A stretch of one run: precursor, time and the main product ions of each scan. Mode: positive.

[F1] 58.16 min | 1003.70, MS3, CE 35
494.3375=33  585.5869=40  830.1711=30  880.9398=100  948.7717=75
965.5234=64  967.3087=59  1000.8923=28

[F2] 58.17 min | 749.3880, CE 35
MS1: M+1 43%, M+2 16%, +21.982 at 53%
216.8918=4  245.2037=9  360.2928=76  390.0320=28  431.1887=19
487.1538=4  606.2054=7  634.2774=100  731.4283=9  732.6476=6
735.4210=4

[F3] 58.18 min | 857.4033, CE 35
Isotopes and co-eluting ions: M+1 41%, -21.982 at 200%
545.4011=3  644.5322=3  660.4995=10  714.1004=3  714.7470=5
742.4383=5  757.5277=100  758.4630=6  760.4915=39

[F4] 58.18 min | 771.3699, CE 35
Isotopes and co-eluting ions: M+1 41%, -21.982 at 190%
453.4485=3  473.3527=6  527.5719=4  552.4350=3  628.5221=19
656.4637=6  674.4311=100  675.4861=9  709.4643=3

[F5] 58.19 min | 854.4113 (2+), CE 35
713.6620=11  802.3902=13  810.6525=32  811.5360=23  821.2784=12
830.4299=19  835.9600=12  837.7114=21  838.7087=15  840.3912=34
841.7780=19  871.4146=12  895.0544=12  908.9515=16  910.7703=14
934.1579=21  942.9478=13  945.5406=17  984.8394=13  994.2615=27
999.3080=11  1000.2933=27  1003.6806=100  1004.5923=12  1005.9774=10
1016.7553=20  1124.0869=11  1479.5374=56

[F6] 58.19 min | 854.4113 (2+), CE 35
406.1016=23  729.1725=8  810.4965=58  811.5694=29  820.7167=14
821.7625=9  825.6693=9  830.4743=12  836.4764=13  837.7514=9
841.7775=13  844.3620=18  874.3129=9  892.5576=21  906.3405=13
908.2954=11  912.6619=8  934.0759=11  968.3858=24  984.8721=35
988.6596=10  994.0934=18  1002.0891=11  1003.6196=100  1007.8839=10
1060.2076=13  1070.6902=10  1071.6329=12

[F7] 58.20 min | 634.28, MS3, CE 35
216.7590=3  301.0125=3  316.1268=8  390.1572=100  487.0848=68
487.6849=4  522.7880=8  537.1219=14  605.9284=30

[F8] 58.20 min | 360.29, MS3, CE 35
245.1667=100

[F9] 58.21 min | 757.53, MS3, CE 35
513.4575=6  614.4919=15  642.4178=8  660.4456=100  661.3873=6

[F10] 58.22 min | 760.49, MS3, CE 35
498.3223=4  547.2423=3  595.5760=4  613.4589=47  660.4999=100
661.5573=5  742.2100=4

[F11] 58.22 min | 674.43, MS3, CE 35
430.3525=5  527.4260=100  528.3036=11  656.5300=3

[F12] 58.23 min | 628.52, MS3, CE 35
293.2560=10  310.2169=10  320.0772=4  340.4261=26  358.4059=19
383.9139=15  384.5228=12  409.2825=100  410.3948=24  412.1803=25
413.3669=5  433.3542=7  556.3071=78  566.5900=63  584.3972=18
611.6537=8

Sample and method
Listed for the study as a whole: food metagenome, blank sample
Mass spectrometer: LTQ-FT (Thermo Fisher Scientific)
This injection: food: Cheese (Parmesan); organism: food metagenome
Project: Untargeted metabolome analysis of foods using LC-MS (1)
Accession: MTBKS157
